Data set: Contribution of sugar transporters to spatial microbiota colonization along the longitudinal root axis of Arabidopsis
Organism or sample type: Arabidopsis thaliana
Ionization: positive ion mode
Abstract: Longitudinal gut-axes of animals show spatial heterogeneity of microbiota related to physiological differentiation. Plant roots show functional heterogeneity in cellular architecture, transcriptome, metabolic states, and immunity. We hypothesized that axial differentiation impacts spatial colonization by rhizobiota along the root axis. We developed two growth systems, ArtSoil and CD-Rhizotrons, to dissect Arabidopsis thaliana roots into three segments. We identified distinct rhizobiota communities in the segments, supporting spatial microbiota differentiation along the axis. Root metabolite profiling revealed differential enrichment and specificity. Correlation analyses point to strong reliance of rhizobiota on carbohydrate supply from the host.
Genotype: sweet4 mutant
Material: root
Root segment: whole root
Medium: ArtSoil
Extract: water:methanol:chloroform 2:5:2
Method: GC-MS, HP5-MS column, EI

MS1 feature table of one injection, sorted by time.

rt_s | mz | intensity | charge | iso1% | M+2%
750 | 221.1 | 1.4e4 | - | - | -
750 | 401.0 | 9.5e3 | 1 | 36 | -
750 | 415.0 | 4.2e3 | 1 | 42 | -
750 | 403.0 | 3.2e3 | 1 | 29 | 22
750 | 223.0 | 2.4e3 | - | - | -
750 | 245.1 | 8.6e3 | 1 | 20 | -
750 | 231.1 | 3.2e3 | - | - | -
750 | 283.0 | 2.7e3 | 1 | 24 | -
753 | 205.0 | 3.0e3 | - | - | -
753 | 217.1 | 6.7e3 | - | - | -
753 | 243.1 | 3.9e3 | - | - | -
754 | 191.0 | 3.2e3 | - | - | -
758 | 307.1 | 5.3e3 | - | - | -
758 | 275.1 | 2.5e3 | 1 | 24 | -
760 | 61.0 | 3.1e3 | - | - | -
760 | 130.0 | 1.5e4 | - | - | -
760 | 333.1 | 1.4e4 | 1 | 33 | -
760 | 215.1 | 1.3e4 | - | - | -
760 | 134.0 | 1.2e4 | - | - | -
760 | 204.1 | 1.2e4 | - | - | -
760 | 118.1 | 1.2e4 | - | - | -
760 | 114.1 | 1.2e4 | - | - | -
760 | 216.1 | 1.0e4 | - | - | -
760 | 172.1 | 1.0e4 | - | - | -
760 | 203.0 | 9.3e3 | - | - | -
760 | 72.1 | 9.1e3 | - | - | -
760 | 144.0 | 8.0e3 | - | - | -
760 | 129.0 | 6.1e3 | - | - | -
760 | 214.1 | 5.8e3 | - | - | -
760 | 169.0 | 5.8e3 | - | - | -
760 | 102.0 | 5.3e3 | - | - | -
760 | 244.0 | 5.1e3 | - | - | -
760 | 86.0 | 3.7e3 | - | - | -
760 | 221.0 | 3.5e3 | - | - | -
760 | 125.0 | 3.5e3 | - | - | -
760 | 242.0 | 3.1e3 | - | - | -
760 | 229.1 | 2.8e3 | - | - | -
760 | 199.0 | 2.8e3 | - | - | -
760 | 363.1 | 2.7e3 | 1 | 33 | 24
760 | 90.0 | 2.6e3 | - | - | -
